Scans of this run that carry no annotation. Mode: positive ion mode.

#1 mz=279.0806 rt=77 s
pk 81.0712 9
pk 85.0298 41
pk 87.0451 7
pk 95.0502 7
pk 95.0867 7
pk 97.0298 60
pk 99.0454 25
pk 109.0300 11
pk 109.0658 11
pk 114.0931 7
pk 121.0663 8
pk 123.0821 25
pk 127.0408 25
pk 135.0816 7
pk 145.0510 10
pk 149.0232 100
pk 150.0284 10
pk 151.0766 8
pk 181.0510 14
pk 185.0497 8
pk 199.0650 12
pk 209.0410 10
pk 215.0619 27
pk 217.0775 10
pk 218.0458 12
pk 231.0552 8
pk 256.9095 8
pk 273.0320 37

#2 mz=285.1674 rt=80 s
pk 87.0454 6
pk 89.0610 4
pk 95.0507 1
pk 97.0298 2
pk 99.0451 3
pk 109.0656 3
pk 114.1039 2
pk 116.0720 3
pk 123.0811 2
pk 130.0981 3
pk 133.0874 5
pk 158.0935 2
pk 167.0714 2
pk 182.1566 13
pk 184.1719 5
pk 185.0497 2
pk 215.0614 2
pk 217.0768 3
pk 228.1627 5
pk 239.1523 6
pk 241.0786 5
pk 252.1754 2
pk 253.0883 2
pk 259.0891 3
pk 267.1266 2
pk 267.1604 6
pk 270.1862 4
pk 285.1664 100

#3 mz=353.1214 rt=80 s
pk 85.0296 2
pk 110.9486 2
pk 127.0404 7
pk 139.0398 2
pk 143.1196 9
pk 187.0821 2
pk 194.1933 2
pk 308.9050 3
pk 353.1204 100

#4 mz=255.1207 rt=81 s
pk 81.0713 12
pk 83.0503 7
pk 84.9611 9
pk 89.0612 12
pk 93.0710 5
pk 95.0506 20
pk 95.0870 10
pk 97.0664 10
pk 99.0446 18
pk 109.0662 16
pk 111.0456 12
pk 111.0818 10
pk 114.0928 10
pk 121.1022 7
pk 123.0822 14
pk 133.0872 6
pk 135.0819 9
pk 149.0611 5
pk 151.0773 9
pk 179.0726 11
pk 193.0880 11
pk 215.0613 5
pk 223.0978 10
pk 237.1142 11
pk 239.0942 12
pk 239.1302 10
pk 239.1531 11
pk 255.1200 100

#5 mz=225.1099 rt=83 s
pk 81.0714 5
pk 93.0715 8
pk 95.0508 8
pk 95.0871 6
pk 97.0663 4
pk 99.0457 9
pk 107.0873 7
pk 109.0666 9
pk 109.1030 6
pk 111.0822 19
pk 113.0615 7
pk 114.0931 7
pk 119.0875 5
pk 121.1030 5
pk 123.0824 9
pk 139.1138 5
pk 149.0984 9
pk 151.0778 5
pk 151.1141 8
pk 155.0726 5
pk 165.0936 5
pk 167.0728 5
pk 181.0525 6
pk 181.0889 5
pk 207.1037 11
pk 207.1418 5
pk 209.1572 6
pk 225.1136 100

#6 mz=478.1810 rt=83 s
pk 113.0725 13
pk 115.0876 6
pk 116.0719 3
pk 123.0453 3
pk 139.0402 3
pk 151.0411 11
pk 159.0764 100
pk 160.0813 7
pk 176.1029 77
pk 177.1084 3
pk 268.8022 2
pk 303.0912 13
pk 461.0708 2

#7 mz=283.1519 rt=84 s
pk 81.0709 1
pk 89.0611 5
pk 93.0710 2
pk 95.0505 4
pk 95.0868 1
pk 97.0657 3
pk 99.0454 5
pk 109.0657 2
pk 111.0817 2
pk 121.0288 7
pk 121.1024 2
pk 132.1029 1
pk 133.0878 4
pk 137.0975 2
pk 139.0765 2
pk 165.0930 1
pk 183.1015 1
pk 197.0504 2
pk 215.0624 6
pk 225.1103 7
pk 233.0731 1
pk 239.1521 5
pk 243.0559 2
pk 257.0724 2
pk 265.1472 4
pk 267.1246 2
pk 267.1604 3
pk 283.1560 100

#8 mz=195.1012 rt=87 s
pk 81.0705 15
pk 83.0505 12
pk 89.0611 22
pk 93.0714 15
pk 95.0496 22
pk 99.0445 14
pk 105.0714 14
pk 107.0494 13
pk 107.0859 42
pk 109.0652 36
pk 121.0651 13
pk 121.1014 12
pk 123.0822 21
pk 125.0599 14
pk 131.0856 25
pk 133.1030 12
pk 135.0440 34
pk 135.0805 34
pk 137.0598 44
pk 149.0961 43
pk 151.0392 13
pk 151.0753 30
pk 151.1119 10
pk 153.0932 16
pk 177.0907 36
pk 179.0696 23
pk 179.1093 10
pk 195.1041 100

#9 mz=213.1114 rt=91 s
pk 79.0548 10
pk 81.0704 14
pk 93.0703 12
pk 95.0495 17
pk 95.0860 11
pk 97.0651 10
pk 99.0444 13
pk 105.0702 12
pk 107.0858 39
pk 109.0650 31
pk 111.0807 23
pk 121.1014 11
pk 123.0805 23
pk 125.0597 10
pk 131.0856 20
pk 133.1028 11
pk 135.0804 25
pk 149.0980 34
pk 151.0392 13
pk 151.0753 53
pk 153.0910 46
pk 167.0699 11
pk 169.0858 100
pk 170.0895 12
pk 177.0908 41
pk 195.1014 85
pk 196.1053 13
pk 213.1097 81

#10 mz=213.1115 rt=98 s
pk 79.0555 22
pk 81.0705 30
pk 93.0703 37
pk 95.0496 44
pk 95.0859 26
pk 97.0653 25
pk 99.0455 35
pk 105.0704 21
pk 107.0859 67
pk 109.0651 58
pk 111.0820 43
pk 121.1028 21
pk 123.0806 40
pk 125.0977 27
pk 131.0858 22
pk 135.0804 41
pk 137.0598 23
pk 149.0981 55
pk 151.0395 19
pk 151.0754 72
pk 153.0909 100
pk 167.0701 63
pk 167.1089 25
pk 169.0859 90
pk 177.0910 42
pk 195.1013 98
pk 197.0837 21
pk 213.1102 96

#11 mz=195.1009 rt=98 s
pk 81.0705 15
pk 89.0602 20
pk 93.0704 21
pk 95.0495 29
pk 99.0444 36
pk 105.0702 17
pk 107.0496 15
pk 107.0859 41
pk 109.0651 36
pk 121.0649 14
pk 121.1027 19
pk 123.0820 15
pk 125.0601 11
pk 131.0873 15
pk 135.0441 28
pk 135.0804 42
pk 137.0598 34
pk 137.0962 13
pk 141.0545 30
pk 149.0598 11
pk 149.0960 43
pk 151.0410 12
pk 151.0752 34
pk 153.0910 22
pk 177.0907 25
pk 179.0698 22
pk 179.1061 11
pk 195.1032 100

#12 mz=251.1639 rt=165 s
pk 81.0704 28
pk 85.0653 48
pk 93.0703 79
pk 95.0495 28
pk 95.0859 33
pk 99.0444 48
pk 105.0702 36
pk 107.0858 40
pk 109.0663 47
pk 109.1014 31
pk 111.0807 62
pk 119.0857 30
pk 123.0805 70
pk 125.0961 65
pk 133.1011 70
pk 135.0804 42
pk 135.1167 24
pk 145.1011 25
pk 147.1167 25
pk 149.0960 23
pk 151.1116 48
pk 169.1221 82
pk 175.1116 48
pk 193.0856 24
pk 193.1221 25
pk 215.1432 22
pk 233.1533 52
pk 251.1677 100

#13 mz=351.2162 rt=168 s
pk 93.0703 12
pk 95.0496 9
pk 95.0859 10
pk 99.0455 22
pk 101.0602 9
pk 107.0859 15
pk 109.0663 15
pk 111.0820 10
pk 123.0805 17
pk 125.0598 11
pk 125.0961 15
pk 133.1029 9
pk 135.0803 11
pk 137.0961 9
pk 149.0961 13
pk 153.0908 12
pk 165.0931 9
pk 167.1066 14
pk 183.1014 11
pk 195.1012 11
pk 209.1167 13
pk 218.1289 12
pk 236.1389 23
pk 293.1782 23
pk 315.1944 10
pk 333.2116 16
pk 335.1848 10
pk 351.2203 100

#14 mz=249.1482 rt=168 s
pk 85.0663 22
pk 93.0715 28
pk 95.0507 18
pk 99.0457 26
pk 105.0716 24
pk 107.0873 29
pk 109.0665 29
pk 111.0821 23
pk 119.0873 18
pk 121.0666 21
pk 123.0823 31
pk 125.0980 29
pk 131.0875 29
pk 133.1031 30
pk 135.0824 25
pk 145.1033 25
pk 149.0983 26
pk 151.1140 18
pk 159.0828 29
pk 163.1141 20
pk 173.0989 20
pk 187.0784 26
pk 189.0909 20
pk 189.1305 32
pk 191.1093 40
pk 231.1419 27
pk 233.1575 26
pk 249.1513 100

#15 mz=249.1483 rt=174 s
pk 81.0704 22
pk 85.0654 18
pk 93.0713 28
pk 95.0506 25
pk 95.0859 22
pk 99.0444 30
pk 105.0702 22
pk 107.0858 26
pk 109.0663 31
pk 119.0857 23
pk 121.0649 22
pk 123.0805 26
pk 131.0856 24
pk 133.1012 24
pk 135.0806 24
pk 145.1011 30
pk 147.1166 17
pk 149.0963 17
pk 161.0960 19
pk 163.1115 43
pk 171.1191 19
pk 173.0960 20
pk 175.1117 18
pk 189.1271 32
pk 191.1065 32
pk 231.1377 27
pk 233.1532 23
pk 249.1511 100

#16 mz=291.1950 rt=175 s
pk 81.0705 39
pk 93.0703 55
pk 95.0495 41
pk 95.0859 66
pk 99.0445 84
pk 105.0702 43
pk 107.0858 72
pk 109.0651 70
pk 109.1014 39
pk 119.0856 55
pk 121.1013 48
pk 123.0442 55
pk 123.0806 86
pk 125.0962 75
pk 127.0770 40
pk 127.1118 100
pk 133.1011 50
pk 135.0805 61
pk 137.0960 42
pk 139.0390 73
pk 145.1009 44
pk 147.1167 43
pk 149.0960 65
pk 155.1066 62
pk 163.1116 61
pk 165.0908 37
pk 189.1273 45
pk 273.1892 44

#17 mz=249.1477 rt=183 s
pk 81.0712 16
pk 85.0653 23
pk 93.0703 23
pk 95.0496 15
pk 95.0859 15
pk 99.0444 20
pk 105.0701 21
pk 107.0858 17
pk 109.0651 22
pk 119.0857 17
pk 121.0648 15
pk 121.1014 15
pk 123.0805 19
pk 131.0855 27
pk 133.1012 15
pk 135.0805 15
pk 145.1011 28
pk 147.1167 14
pk 159.0804 21
pk 161.0983 18
pk 171.1167 19
pk 173.0960 19
pk 175.1116 17
pk 187.0754 16
pk 191.1063 29
pk 231.1379 22
pk 233.1535 18
pk 249.1504 100

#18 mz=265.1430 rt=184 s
pk 81.0704 23
pk 85.0653 25
pk 93.0703 30
pk 95.0495 35
pk 99.0444 52
pk 105.0702 25
pk 107.0858 30
pk 109.0650 37
pk 119.0872 25
pk 121.0664 26
pk 121.1013 25
pk 123.0805 34
pk 131.0872 22
pk 133.1012 25
pk 135.0804 26
pk 145.1011 31
pk 149.0980 31
pk 161.0961 27
pk 167.1065 24
pk 189.1301 23
pk 191.1064 29
pk 205.1254 27
pk 209.1170 29
pk 231.1375 37
pk 247.1325 30
pk 249.1158 32
pk 249.1521 45
pk 265.1417 100

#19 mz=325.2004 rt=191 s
pk 81.0704 39
pk 93.0703 45
pk 95.0495 55
pk 95.0859 47
pk 97.0652 39
pk 99.0444 86
pk 99.0808 37
pk 107.0858 51
pk 109.0651 63
pk 111.0807 37
pk 119.0856 41
pk 121.0650 38
pk 121.1013 37
pk 123.0806 60
pk 125.0961 63
pk 133.1012 37
pk 135.0804 46
pk 137.0596 100
pk 137.0960 38
pk 149.0960 40
pk 151.0753 37
pk 153.0909 38
pk 163.0752 71
pk 181.0494 36
pk 251.1616 54
pk 289.1841 38
pk 307.1951 41
pk 325.2039 88

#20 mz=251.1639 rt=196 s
pk 81.0704 51
pk 85.0653 100
pk 93.0703 90
pk 95.0495 34
pk 95.0859 54
pk 99.0444 71
pk 105.0702 59
pk 107.0858 80
pk 109.0650 55
pk 109.1014 52
pk 111.0820 45
pk 113.0599 40
pk 119.0857 54
pk 121.1013 35
pk 123.0805 76
pk 125.0962 73
pk 133.1011 92
pk 135.0804 66
pk 135.1185 44
pk 145.1010 38
pk 147.1167 47
pk 149.0960 35
pk 151.1116 61
pk 157.1011 35
pk 169.1221 51
pk 175.1117 70
pk 233.1572 65
pk 251.1676 97

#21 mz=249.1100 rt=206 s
pk 81.0704 52
pk 85.0653 92
pk 93.0704 100
pk 95.0496 53
pk 95.0860 64
pk 99.0444 90
pk 105.0702 65
pk 107.0494 72
pk 107.0858 68
pk 109.0650 78
pk 119.0871 58
pk 121.0650 64
pk 121.1014 65
pk 123.0806 86
pk 125.0966 59
pk 131.0872 69
pk 133.1011 92
pk 135.0821 67
pk 145.1011 71
pk 147.1169 56
pk 149.0961 67
pk 159.0805 55
pk 163.1137 51
pk 173.0959 52
pk 175.1117 67
pk 189.1272 64
pk 191.1094 66
pk 233.1531 71

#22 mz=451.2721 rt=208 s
pk 81.0705 2
pk 85.0662 2
pk 93.0703 2
pk 95.0496 3
pk 95.0860 3
pk 99.0445 3
pk 107.0858 3
pk 109.0651 3
pk 111.0809 2
pk 123.0443 3
pk 123.0805 3
pk 125.0600 2
pk 125.0962 5
pk 133.1029 2
pk 135.0804 2
pk 137.0596 3
pk 139.0772 2
pk 145.1030 2
pk 149.0961 3
pk 153.0910 2
pk 165.0906 2
pk 167.1065 2
pk 183.1039 2
pk 251.1248 3
pk 335.1882 5
pk 393.2263 5
pk 433.2612 5
pk 451.2692 100

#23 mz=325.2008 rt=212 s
pk 81.0704 40
pk 83.0497 41
pk 93.0703 47
pk 95.0496 35
pk 95.0859 49
pk 97.0651 47
pk 99.0444 67
pk 99.0809 35
pk 107.0858 65
pk 109.0651 51
pk 109.1015 34
pk 119.0856 44
pk 121.1012 44
pk 123.0806 56
pk 125.0962 37
pk 127.1118 56
pk 133.1012 33
pk 135.0804 36
pk 137.0596 44
pk 137.0978 37
pk 145.1010 37
pk 149.0959 35
pk 151.1116 39
pk 155.1065 44
pk 163.1116 100
pk 183.1016 36
pk 249.1845 82
pk 325.1977 52

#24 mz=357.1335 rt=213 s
pk 81.0704 44
pk 85.0654 38
pk 93.0704 42
pk 95.0496 39
pk 95.0858 61
pk 99.0445 44
pk 107.0859 46
pk 109.0650 49
pk 119.0857 36
pk 123.0820 46
pk 125.0962 52
pk 135.0804 38
pk 137.0596 100
pk 151.0388 52
pk 153.0929 39
pk 167.0724 44
pk 175.0749 35
pk 177.0548 43
pk 177.0884 74
pk 203.0700 63
pk 209.1202 46
pk 277.0854 34
pk 295.0965 42
pk 295.1896 57
pk 307.0956 52
pk 313.1981 43
pk 327.1221 98
pk 328.1261 38

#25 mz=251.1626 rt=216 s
pk 81.0704 6
pk 85.0652 14
pk 93.0703 29
pk 95.0858 6
pk 99.0444 10
pk 99.0807 5
pk 105.0701 10
pk 107.0857 11
pk 109.0650 10
pk 109.1014 4
pk 111.0805 6
pk 113.0599 6
pk 119.0856 5
pk 123.0805 17
pk 125.0961 18
pk 133.1011 28
pk 135.0803 6
pk 147.1166 9
pk 149.0959 6
pk 151.1116 19
pk 157.1010 6
pk 169.1220 14
pk 173.1323 4
pk 175.1116 13
pk 193.1223 6
pk 215.1428 5
pk 233.1528 11
pk 251.1617 100

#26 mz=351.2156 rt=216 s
pk 81.0704 9
pk 87.0445 23
pk 93.0703 14
pk 95.0495 10
pk 95.0859 13
pk 97.0651 10
pk 99.0444 21
pk 101.0600 46
pk 107.0858 16
pk 109.0650 13
pk 111.0806 10
pk 121.1013 11
pk 123.0805 14
pk 125.0960 11
pk 133.1012 10
pk 135.0804 10
pk 145.1010 9
pk 147.1167 10
pk 149.0959 14
pk 153.0909 9
pk 165.0908 11
pk 167.1064 11
pk 183.1015 21
pk 209.1169 14
pk 293.1738 22
pk 315.1954 10
pk 333.2047 19
pk 351.2141 100

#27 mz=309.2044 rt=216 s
pk 81.0703 26
pk 83.0496 32
pk 85.0653 29
pk 93.0702 39
pk 95.0859 29
pk 99.0444 70
pk 105.0702 29
pk 107.0494 34
pk 107.0857 43
pk 109.0650 42
pk 109.1013 29
pk 121.1012 35
pk 123.0805 51
pk 125.0596 26
pk 125.0960 38
pk 127.0753 31
pk 127.1117 35
pk 133.0647 33
pk 133.1011 29
pk 135.0803 31
pk 137.0596 48
pk 153.0907 27
pk 162.0674 33
pk 163.1115 39
pk 205.1252 34
pk 235.0751 29
pk 291.1999 44
pk 309.2086 100

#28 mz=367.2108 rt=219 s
pk 81.0704 4
pk 93.0703 6
pk 95.0496 5
pk 95.0860 7
pk 97.0651 5
pk 99.0444 11
pk 101.0600 100
pk 105.0702 3
pk 107.0857 6
pk 109.0651 5
pk 109.1013 3
pk 111.0806 5
pk 119.0857 4
pk 123.0805 5
pk 125.0598 4
pk 125.0960 6
pk 133.1010 5
pk 135.0804 4
pk 137.0958 4
pk 139.0752 3
pk 149.0962 6
pk 151.1119 4
pk 161.0956 3
pk 163.1116 4
pk 165.0908 5
pk 167.1067 4
pk 349.2008 5
pk 367.2091 62

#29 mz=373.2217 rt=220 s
pk 81.0705 6
pk 83.0860 8
pk 93.0704 9
pk 95.0859 10
pk 97.1026 5
pk 99.0444 13
pk 107.0859 10
pk 109.0650 8
pk 109.1014 6
pk 111.0807 7
pk 119.0857 6
pk 121.1014 5
pk 123.0805 7
pk 125.0962 14
pk 127.1118 6
pk 133.1029 6
pk 135.0821 7
pk 137.0596 9
pk 139.0753 5
pk 149.0983 5
pk 155.1086 6
pk 167.0725 5
pk 205.1221 8
pk 223.1326 10
pk 291.1948 8
pk 309.2055 13
pk 310.2089 6
pk 373.2202 100

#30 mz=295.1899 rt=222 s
pk 81.0704 73
pk 85.0653 55
pk 93.0703 100
pk 95.0859 86
pk 97.0653 50
pk 99.0444 95
pk 99.0808 64
pk 107.0858 88
pk 109.0650 91
pk 109.1026 54
pk 111.0807 64
pk 119.0856 52
pk 121.1014 63
pk 123.0805 69
pk 125.0599 56
pk 125.0961 91
pk 127.0754 82
pk 133.0648 58
pk 133.1029 74
pk 135.0804 48
pk 149.0961 64
pk 151.1117 56
pk 153.0909 80
pk 159.1168 51
pk 167.1065 73
pk 209.1168 76
pk 277.1844 59
pk 295.1940 67

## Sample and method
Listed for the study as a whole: Homo sapiens, environmental samples
Instrument: Orbitrap (Q-Exactive)
Study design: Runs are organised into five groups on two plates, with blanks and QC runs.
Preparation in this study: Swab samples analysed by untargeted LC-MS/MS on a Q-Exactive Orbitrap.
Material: swab
